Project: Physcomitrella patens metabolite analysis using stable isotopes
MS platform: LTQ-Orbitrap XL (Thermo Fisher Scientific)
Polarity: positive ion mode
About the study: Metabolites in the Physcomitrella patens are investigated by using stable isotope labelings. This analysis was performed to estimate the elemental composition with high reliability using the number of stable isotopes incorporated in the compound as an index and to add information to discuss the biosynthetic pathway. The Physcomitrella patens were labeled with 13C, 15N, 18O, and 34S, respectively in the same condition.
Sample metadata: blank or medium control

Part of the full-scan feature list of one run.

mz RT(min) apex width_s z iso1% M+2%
436.290 35.92 3.1e3 40 - - -
372.274 35.96 9.5e3 601 - - -
338.269 35.96 9.3e3 15 - - -
293.211 35.96 7.4e3 20 - - -
386.253 35.96 6.2e3 129 - - -
110.522 35.96 5.1e3 72 - - -
198.065 35.96 5.0e3 70 - - -
282.051 35.96 3.7e3 230 - - -
578.537 35.96 3.6e3 27 - - -
187.959 35.96 3.2e3 30 - - -
426.306 36.00 6.4e3 25 - - -
304.248 36.00 5.2e3 37 - - -
470.288 36.00 4.8e3 394 - - -
384.310 36.00 4.3e3 32 - - -
190.995 36.04 5.4e3 60 - - -
485.112 36.04 3.8e3 174 - - -
259.028 36.04 3.7e3 52 - - -
461.384 36.04 3.1e3 27 - - -
248.059 36.08 9.9e3 111 - - -
434.311 36.08 6.3e3 316 - - -
299.084 36.08 4.5e3 417 - - -
272.222 36.08 4.2e3 12 - - -
404.300 36.08 3.1e3 89 - - -
109.022 36.08 3.1e3 53 - - -
224.011 36.08 3.1e3 25 - - -
448.232 36.12 5.2e3 10 - - -
223.054 36.12 4.0e3 32 - - -
223.073 36.12 3.9e3 59 - - -
130.522 36.16 3.8e3 186 - - -
430.316 36.21 3.6e3 48 - - -
405.322 36.21 3.5e3 72 - - -
267.159 36.21 3.2e3 45 - - -
242.284 36.21 3.1e3 15 - - -
406.138 36.25 1.4e4 541 1 31 -
568.191 36.25 3.5e3 102 - - -
309.206 36.25 3.4e3 102 - - -
419.302 36.25 3.2e3 33 - - -
432.295 36.29 1.1e4 206 - - -
299.912 36.29 5.3e3 359 - - -
376.305 36.29 4.5e3 435 - - -
